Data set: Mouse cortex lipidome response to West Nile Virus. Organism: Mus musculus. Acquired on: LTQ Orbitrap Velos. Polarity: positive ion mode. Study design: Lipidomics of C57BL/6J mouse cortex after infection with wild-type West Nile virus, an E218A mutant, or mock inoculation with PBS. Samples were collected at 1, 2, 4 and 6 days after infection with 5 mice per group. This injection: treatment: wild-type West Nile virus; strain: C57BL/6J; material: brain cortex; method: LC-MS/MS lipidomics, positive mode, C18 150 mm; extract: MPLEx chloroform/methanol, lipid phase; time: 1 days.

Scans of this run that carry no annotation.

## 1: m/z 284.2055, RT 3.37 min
#m/z  rel. int.
89.9924  5
121.0257  12
133.9910  7
135.9264  7
152.0261  3
178.0895  10
186.9044  4
202.9830  100
214.1375  3
239.2300  21
240.0871  5
250.0537  3
252.3124  15
266.0839  9

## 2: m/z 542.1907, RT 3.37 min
#m/z  rel. int.
104.9923  9
121.9932  8
128.9530  13
148.0341  100
176.0403  13
180.0260  12
188.0643  7
195.8048  7
201.8627  7
202.9905  13
204.9733  7
213.9523  9
230.0366  18
274.1107  47
296.0879  22
312.0648  45
318.0745  31
333.6674  8
338.3145  7
341.2397  9
341.9022  9
529.1675  8

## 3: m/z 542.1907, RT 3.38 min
#m/z  rel. int.
140.0052  7
202.0786  15
259.9987  6
283.9706  11
292.9324  6
341.3160  42
367.2170  11
378.0333  9
394.0844  6
423.4050  19
424.1939  6
441.2177  23
460.0783  100
461.1070  6
476.0806  14
482.0999  14
500.6533  6
509.3122  11
510.3678  5
514.0428  7
523.4485  7
524.4453  13

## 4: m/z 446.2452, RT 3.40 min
#m/z  rel. int.
220.9914  10
222.1228  1
264.1653  1
275.2779  1
282.1099  1
282.9178  1
298.6846  2
305.9854  1
321.1267  1
333.1889  1
343.1411  1
361.1276  1
364.0659  5
365.0086  3
377.1708  1
400.2273  1
414.2677  1
427.4934  1
428.3544  3
429.2784  9
430.1472  5
446.2411  100

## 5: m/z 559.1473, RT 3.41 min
#m/z  rel. int.
104.9921  11
128.9533  33
144.9836  8
148.0340  6
164.9202  25
176.0410  12
186.9948  20
221.1101  13
226.9874  34
230.9489  12
231.0581  7
246.9229  100
247.0058  8
262.9844  8
268.9979  14
269.9832  6
312.9514  28
313.0472  7
319.1503  6
328.9262  30
329.0897  9
541.2754  7

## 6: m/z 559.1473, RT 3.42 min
#m/z  rel. int.
253.0732  4
290.9902  5
394.9669  26
411.0332  24
461.2662  4
472.2308  3
473.0611  4
475.9677  4
476.9673  100
477.9060  10
483.0977  7
493.1401  8
499.1479  4
515.0870  44
520.7410  4
521.6030  9
527.2708  5
529.7726  10
536.9045  13
541.2676  13
542.1570  6

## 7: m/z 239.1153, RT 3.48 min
#m/z  rel. int.
107.8612  5
116.9678  6
133.0855  100
133.9388  4
151.0952  5
164.9201  6
177.1103  8
180.0653  17
196.9847  13
208.0605  17
215.9951  6
216.9777  9
221.0919  23
222.1427  5

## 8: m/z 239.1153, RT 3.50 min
#m/z  rel. int.
89.0898  26
133.0207  100
149.0733  4
151.0549  13
165.1458  4
177.1079  32
195.0731  9
203.1863  6
211.1223  4
221.1424  43

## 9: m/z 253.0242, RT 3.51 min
#m/z  rel. int.
109.0612  4
137.0417  4
147.0789  5
151.1505  5
165.1302  4
175.1330  4
193.0594  6
195.1843  4
197.0861  7
207.1385  12
211.1355  9
225.1021  5
235.1850  100

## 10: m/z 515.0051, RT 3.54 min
#m/z  rel. int.
291.0482  19
381.0483  12
383.9649  13
397.8474  17
415.0658  16
433.0736  27
435.1690  18
452.2187  13
453.0949  13
454.9588  13
471.0427  11
477.5401  23
480.2896  28
483.0401  25
483.9756  20
493.8456  11
495.0668  25
496.8531  100
498.0089  64
500.5601  20
505.3194  19
506.1763  71

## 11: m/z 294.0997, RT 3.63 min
#m/z  rel. int.
113.0403  5
136.0616  100
159.0454  4
264.9926  5
294.0997  37

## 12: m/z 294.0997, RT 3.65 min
#m/z  rel. int.
135.9971  100
137.0911  3
161.0854  3
170.1033  8
232.1382  4
238.1902  6
241.0290  4
249.1739  3
259.2231  7
276.1906  22
277.2292  62

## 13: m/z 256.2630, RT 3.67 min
#m/z  rel. int.
84.0704  6
85.1042  6
97.0503  10
129.0797  4
146.1051  4
149.0291  6
152.1016  5
154.1005  6
170.1839  4
172.0882  6
181.1590  7
184.8977  8
186.2265  6
196.1774  7
210.1386  6
212.0836  6
214.1474  8
220.1342  19
221.1838  17
223.9857  5
238.1677  81
239.1605  100

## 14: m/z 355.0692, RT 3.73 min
#m/z  rel. int.
255.0885  9
266.9476  100
268.0180  12
284.9942  5
299.1660  4
319.2702  3
323.0818  3
337.1307  21
338.1840  6
339.0922  3
346.9697  7

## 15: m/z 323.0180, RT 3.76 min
#m/z  rel. int.
98.9828  12
137.0438  23
188.0785  5
194.9133  7
203.2490  6
208.9095  17
210.9542  46
212.8199  12
224.8341  11
235.0875  10
239.0598  9
247.2549  5
261.1734  5
265.1718  16
278.2933  6
280.9822  12
287.1238  11
288.2524  5
290.9651  16
305.1880  100
306.1474  19
308.2868  6

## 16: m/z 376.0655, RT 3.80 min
#m/z  rel. int.
108.9045  6
136.0887  4
205.2397  4
210.2330  5
215.0701  4
229.1536  6
232.9387  5
243.9581  47
262.0560  4
264.0266  5
290.1145  4
300.9911  4
323.0185  100

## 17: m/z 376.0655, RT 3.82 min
#m/z  rel. int.
291.0938  4
313.0141  9
331.2071  7
341.0056  59
358.0512  16
358.9953  100
360.1683  12

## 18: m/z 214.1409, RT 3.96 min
#m/z  rel. int.
97.0799  4
127.9390  4
140.0651  7
154.0784  6
156.1429  3
158.0575  34
169.0953  5
171.1432  26
178.1263  6
179.1277  11
182.1298  16
196.1111  100
197.0956  93

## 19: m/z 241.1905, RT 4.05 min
#m/z  rel. int.
207.0845  11
223.0614  21
224.1343  100

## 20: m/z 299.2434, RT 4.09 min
#m/z  rel. int.
95.0854  14
124.8298  18
128.9435  14
147.9485  16
167.8246  13
169.0997  15
197.2348  14
211.1133  16
215.1064  20
215.1428  19
239.1778  44
253.1946  45
255.1328  36
271.2038  22
281.1888  100
281.2211  21
282.2048  39

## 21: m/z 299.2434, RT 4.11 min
#m/z  rel. int.
87.0168  3
193.8642  5
197.2004  5
199.1433  13
201.1929  6
211.1827  5
215.1062  8
217.1998  7
222.0424  3
225.1760  4
235.1780  9
238.9642  3
241.1875  100
253.2342  14
254.1921  8
255.2815  6
263.2119  14
267.1927  30
268.0870  4
271.1830  8
281.2883  62
282.1751  39

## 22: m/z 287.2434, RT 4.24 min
#m/z  rel. int.
128.9978  6
144.9517  3
176.9799  100
178.0592  4
189.1204  4
199.2517  3
227.1179  7
229.1231  6
231.0618  5
242.1394  22
250.9416  3
255.0231  80
257.0921  29
269.0688  37
270.0112  8

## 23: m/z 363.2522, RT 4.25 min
#m/z  rel. int.
128.9528  5
137.0455  100
149.0229  27
329.2144  4

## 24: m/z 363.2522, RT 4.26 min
#m/z  rel. int.
99.0145  22
148.9298  19
246.9913  100
261.2250  4
265.0583  18
303.1480  4
305.0914  3
318.1531  4
328.1172  3
331.1815  3
345.0942  29
346.1744  20

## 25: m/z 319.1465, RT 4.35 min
#m/z  rel. int.
186.0479  3
199.0685  10
203.1229  5
205.0898  13
208.9468  10
217.2028  7
221.1122  18
225.1982  4
228.8525  3
233.7780  3
241.0344  6
247.0343  5
273.0915  16
275.1786  4
281.0870  7
283.2322  12
287.3560  4
291.1399  13
301.1034  100
302.1060  11

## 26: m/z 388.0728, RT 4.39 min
#m/z  rel. int.
138.0747  9
171.0115  6
197.1387  5
211.1267  5
256.2085  5
267.0935  6
287.1873  9
293.8993  4
307.3754  8
312.1838  9
325.0783  36
327.2203  5
330.2063  100
343.1400  41
344.0789  12
350.2263  8
352.2374  44
355.1737  12
356.3103  5
370.1164  80
371.2094  50
388.0715  24

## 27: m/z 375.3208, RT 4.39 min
#m/z  rel. int.
128.9534  43
141.0730  17
157.0674  16
165.0721  28
170.1165  17
172.1338  47
216.0970  49
217.1002  45
233.0835  68
234.0869  89
235.0817  16
239.1063  17
249.1093  29
256.1284  32
257.1317  38
270.2422  29
289.1597  21
305.2100  37
307.1718  100
319.1471  34
339.1933  15
357.2012  27

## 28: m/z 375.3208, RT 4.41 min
#m/z  rel. int.
172.0346  100
212.1697  20
216.0919  4
216.9929  4
257.0730  6
270.2591  3
293.0849  4
294.1958  77
305.1878  6
307.2041  12
312.1827  45
330.2143  7
339.3092  6
343.1332  4
357.1309  33
358.1405  3

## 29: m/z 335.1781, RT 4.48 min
#m/z  rel. int.
221.0774  13
239.0657  3
251.1809  4
281.1436  8
290.0609  4
291.1516  5
299.2152  18
317.0818  100
317.9126  6

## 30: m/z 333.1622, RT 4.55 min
#m/z  rel. int.
161.0616  3
203.0463  4
205.1921  3
206.1997  3
213.1094  3
221.0668  29
227.1484  4
241.1090  4
247.2486  4
251.1957  7
255.0790  10
259.0288  5
287.1234  5
288.1146  12
289.0374  6
290.2013  8
291.0826  8
301.2130  8
305.1358  8
315.0985  100
316.0854  11
333.1653  72

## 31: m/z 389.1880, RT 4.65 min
#m/z  rel. int.
138.1442  4
220.9460  12
222.0604  12
237.0903  7
249.1177  4
263.0791  8
271.1670  7
272.1484  11
301.1637  4
309.1663  23
326.0229  5
327.2526  32
332.2184  12
344.2566  8
345.2625  22
346.2793  6
352.2930  6
355.2692  8
358.3075  6
362.3520  4
372.1086  100
373.1139  36

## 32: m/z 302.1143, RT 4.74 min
#m/z  rel. int.
117.1585  6
118.1243  5
128.0766  6
144.9885  4
164.0020  7
166.0330  4
187.2055  12
199.1230  11
201.1547  6
226.0974  4
230.1694  4
239.1313  33
243.2477  11
252.2542  11
257.0520  21
258.0839  6
261.0371  4
267.1026  12
274.2402  13
274.9329  5
284.2334  100
285.2454  79

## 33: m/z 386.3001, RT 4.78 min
#m/z  rel. int.
130.1009  5
140.9373  5
175.9669  4
195.1220  4
197.2329  7
272.1534  5
285.0726  4
295.2693  4
298.1282  4
305.1823  8
310.2046  13
323.2193  25
326.9312  7
328.2679  25
340.2480  8
341.2065  37
348.3390  6
350.3762  66
351.1577  7
354.2996  10
368.1996  100
369.2664  38

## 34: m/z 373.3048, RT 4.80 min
#m/z  rel. int.
210.0813  4
228.1267  5
233.0620  6
243.2228  4
260.1319  3
290.0588  12
292.3104  8
307.2461  3
310.1729  25
315.1353  4
328.1536  100
337.2757  4
337.9819  3
341.2354  3
355.3007  30
356.1137  20
357.0416  20

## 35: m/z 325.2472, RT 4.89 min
#m/z  rel. int.
255.1383  10
262.2383  5
272.1793  21
273.1171  19
290.1888  100
291.1815  10
307.2116  48
308.1827  56

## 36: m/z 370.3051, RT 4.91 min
#m/z  rel. int.
148.1393  4
177.0983  7
208.9836  9
213.1701  5
242.0545  4
285.1425  7
289.2195  10
307.1100  19
310.0217  5
312.1976  8
317.1261  6
324.3597  9
325.2047  100
325.8326  8
328.0686  13
334.2780  8
335.2101  17
338.2323  17
352.1434  66
353.2332  51
355.0584  15
361.9429  16

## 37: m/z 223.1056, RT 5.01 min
#m/z  rel. int.
90.0372  1
92.0330  1
106.9044  1
164.9575  14
182.9680  1
223.1056  100

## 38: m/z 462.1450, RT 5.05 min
#m/z  rel. int.
98.0062  13
101.0605  13
102.0913  17
128.9532  100
138.9423  15
153.8806  13
163.0687  13
291.2828  14
316.1285  14
341.0189  19
359.0278  22
415.2229  13
423.1768  15
434.8678  13
443.8257  17
444.2012  22

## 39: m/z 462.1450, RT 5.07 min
#m/z  rel. int.
123.1384  4
251.2121  4
377.0128  4
381.1522  4
398.1943  3
399.3125  11
417.2268  16
418.1914  13
429.2080  3
430.3531  5
444.3466  40
445.1472  100

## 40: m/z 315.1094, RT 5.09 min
#m/z  rel. int.
129.0727  13
176.1640  31
186.1388  15
187.0653  29
200.2051  8
200.9803  11
216.0218  83
229.9417  8
241.0971  17
252.2979  9
253.1335  8
255.3062  9
257.0315  8
269.2619  11
270.1688  11
271.2246  11
273.1819  18
282.0587  7
283.1978  12
297.1566  100
298.1445  29
307.3650  12

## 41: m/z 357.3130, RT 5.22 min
#m/z  rel. int.
115.0388  100
128.9529  27
144.9274  13
152.1058  8
185.8661  8
221.1101  67
241.8100  11
262.9871  8
287.0064  39
287.9016  7
295.8253  7
307.2371  18
325.2501  10
339.2141  15
340.2344  15

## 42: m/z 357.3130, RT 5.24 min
#m/z  rel. int.
115.0565  31
133.0281  18
185.0261  3
227.1431  16
245.1508  69
269.1510  4
271.8649  4
276.1974  41
293.2253  4
294.2225  100
308.2680  3
312.2044  28
313.1870  4
324.1664  4
325.2877  17
339.2057  41
340.1831  22

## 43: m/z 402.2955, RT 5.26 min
#m/z  rel. int.
168.0880  3
303.3027  4
304.1791  10
321.2368  6
339.1876  100
344.2945  5
357.2262  84
366.3481  3
384.2483  12
385.2465  6

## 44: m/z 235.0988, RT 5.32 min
#m/z  rel. int.
125.0767  6
140.0586  26
151.1131  5
152.0449  51
170.1503  20
171.1310  10
175.1376  8
177.0557  4
179.1101  7
189.1105  36
191.1360  5
193.0836  8
198.1442  4
199.1063  7
200.2117  5
203.0146  6
204.0829  7
206.0418  100
207.1252  4
208.0976  16
217.0403  86
218.0976  45

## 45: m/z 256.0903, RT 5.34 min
#m/z  rel. int.
179.0937  14
207.0632  10
220.1852  7
221.2239  4
224.1965  14
225.0044  95
226.1094  4
227.1992  3
237.1887  12
238.1075  100
239.1108  38

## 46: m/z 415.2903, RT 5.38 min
#m/z  rel. int.
201.1345  69
216.1322  22
270.2430  17
297.0353  10
298.1295  26
325.2238  36
330.1891  14
331.0500  14
333.0826  9
334.3207  12
339.2642  23
341.0428  14
352.2537  39
355.1229  13
357.2436  40
359.3463  13
368.2264  14
370.1621  44
371.2931  10
383.4375  32
397.2191  100
398.1704  35

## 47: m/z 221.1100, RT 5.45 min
#m/z  rel. int.
109.1458  5
119.0899  11
121.1605  6
129.0594  13
131.0679  11
137.1212  6
149.0840  7
153.0708  3
157.0619  6
159.1189  10
161.1374  15
163.1262  9
165.0666  13
175.0660  39
179.1534  11
185.1778  7
186.1693  6
193.1190  55
193.7845  6
203.1758  100
204.1234  43

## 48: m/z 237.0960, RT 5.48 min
#m/z  rel. int.
95.1021  7
123.1333  8
131.0951  4
142.0655  15
151.1817  4
153.9436  40
161.1013  5
165.0113  5
170.0597  7
177.0564  10
181.0360  15
191.2054  19
193.2444  5
195.0663  100
201.1426  12
205.1272  9
206.1095  5
206.9948  5
208.0866  41
209.0403  21
219.0325  100
220.1571  5

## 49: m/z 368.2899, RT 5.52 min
#m/z  rel. int.
175.1478  13
176.0400  13
194.1677  37
224.1523  31
234.2298  14
238.2067  7
252.2892  15
263.2642  8
268.2127  22
292.1705  15
305.2564  11
309.1712  10
310.2267  28
323.2059  45
324.1198  7
327.1166  15
332.1895  10
333.2026  18
336.3798  51
341.0140  14
350.1583  100
351.2867  67

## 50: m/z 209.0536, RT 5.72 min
#m/z  rel. int.
126.9486  30
140.9345  5
165.0242  6
167.0164  6
180.0473  11
181.0226  100
190.9664  9

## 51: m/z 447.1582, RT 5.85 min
#m/z  rel. int.
141.1577  21
170.1231  4
172.0193  6
221.0977  7
233.1205  11
250.1021  6
263.2166  9
289.1301  31
307.1500  16
319.0975  8
325.2254  7
359.1686  15
362.1139  8
384.2388  7
389.1509  7
402.6520  6
411.2672  20
412.2257  16
415.3308  5
429.2046  100
430.4209  44
431.0919  54

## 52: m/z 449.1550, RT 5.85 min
#m/z  rel. int.
103.0695  9
128.9528  15
165.1443  9
210.0981  10
222.1201  12
223.8002  12
224.0780  14
233.0841  12
235.7595  12
260.9916  17
278.0000  13
296.9841  10
298.8440  10
323.9631  10
337.0228  63
393.0856  100

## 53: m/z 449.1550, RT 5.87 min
#m/z  rel. int.
249.0575  4
363.9791  7
390.9312  5
393.1324  100
404.0397  5
413.1651  7
414.2350  4
431.0887  36
432.1245  18
433.1304  5

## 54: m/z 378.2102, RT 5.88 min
#m/z  rel. int.
170.0562  3
171.1540  7
173.0615  6
207.9881  11
249.0669  22
251.0771  40
293.1245  3
294.1237  7
295.0863  92
315.1468  5
360.2249  15
361.1573  100

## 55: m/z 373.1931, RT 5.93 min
#m/z  rel. int.
99.1240  8
169.1685  8
187.0883  35
221.0739  86
223.0970  10
227.0750  8
233.1162  32
259.0102  14
290.1432  30
291.2403  11
295.1568  27
296.2487  28
308.1631  14
309.1469  7
327.2097  12
329.1230  15
337.1850  17
345.2225  7
354.4061  23
355.2189  100
356.1960  60
357.0164  41

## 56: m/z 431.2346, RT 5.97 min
#m/z  rel. int.
119.0800  1
208.9837  4
210.8616  3
221.0636  11
318.9058  19
320.8838  39
343.0810  3
413.2904  6
414.3074  1
431.2357  100

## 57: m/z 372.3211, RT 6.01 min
#m/z  rel. int.
129.0828  6
130.0340  4
147.0647  7
148.1241  3
221.1006  9
241.2050  5
242.1237  7
259.1194  14
260.2383  23
277.2497  8
287.1183  4
290.2096  6
295.2704  14
296.2598  15
309.2623  15
314.2773  8
327.1610  28
334.2316  13
336.2451  3
354.2279  42
355.1596  21
356.0437  100

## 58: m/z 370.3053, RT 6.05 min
#m/z  rel. int.
128.9527  6
152.1987  4
161.0108  4
195.0354  15
221.1100  8
236.0856  4
300.1591  4
300.8826  6
328.0818  28
330.8461  4
334.2352  100
340.0033  19
353.2416  8

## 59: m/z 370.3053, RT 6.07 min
#m/z  rel. int.
225.0994  3
234.9219  4
252.1797  4
279.2078  4
282.0246  5
289.1459  3
294.2529  13
307.2461  13
310.2113  4
312.3134  12
320.2653  5
324.3122  4
325.2646  35
328.1729  9
334.2130  100
335.2335  10
349.2144  9
352.1484  44
353.2793  36

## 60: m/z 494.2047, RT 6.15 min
#m/z  rel. int.
109.1016  8
224.9909  10
241.0417  6
243.9816  6
247.0927  5
268.9993  19
296.0115  7
337.0231  21
393.0852  100
449.1482  8
